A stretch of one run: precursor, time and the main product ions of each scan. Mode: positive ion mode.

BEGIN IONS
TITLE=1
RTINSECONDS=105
150.1000 100
156.1000 32
194.0000 61
END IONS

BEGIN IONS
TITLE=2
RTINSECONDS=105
150.1000 100
156.1000 10
194.0000 12
208.0000 3
END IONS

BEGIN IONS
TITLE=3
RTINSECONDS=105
150.1000 100
156.1000 10
194.0000 31
208.0000 2
END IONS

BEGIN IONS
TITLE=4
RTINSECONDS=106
150.1000 100
156.1000 28
194.0000 34
208.0000 2
END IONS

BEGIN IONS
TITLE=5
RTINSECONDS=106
150.1000 100
156.1000 14
194.0000 62
208.0000 1
END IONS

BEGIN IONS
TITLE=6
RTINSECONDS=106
150.1000 100
156.1000 10
194.0000 49
208.0000 2
END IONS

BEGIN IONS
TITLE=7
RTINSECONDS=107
150.1000 100
156.1000 12
194.0000 81
208.0000 3
END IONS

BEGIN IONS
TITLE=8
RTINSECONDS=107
150.1000 100
156.1000 8
194.0000 91
208.0000 4
END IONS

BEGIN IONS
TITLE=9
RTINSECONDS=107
150.1000 100
156.1000 12
194.0000 94
208.0000 3
END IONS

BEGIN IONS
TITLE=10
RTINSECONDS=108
150.1000 74
156.1000 12
194.0000 100
END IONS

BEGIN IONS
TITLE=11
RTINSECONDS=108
150.1000 67
156.1000 13
194.0000 100
208.0000 3
END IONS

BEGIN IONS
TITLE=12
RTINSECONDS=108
150.1000 58
156.1000 2
194.0000 100
END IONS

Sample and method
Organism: Mus musculus
Instrument: Waters Xevo-TQ-S
Time: 28 days
Dose: 0.0 microgram per kilogram
Method: ion-pair reversed phase LC-MS/MS, Xevo TQ-S
Treatment: vehicle control
Material: Liver
Sample: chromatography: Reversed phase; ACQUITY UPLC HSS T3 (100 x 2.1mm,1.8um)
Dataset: Prj171 Mm TCDD RDDR-28D Male
Accession: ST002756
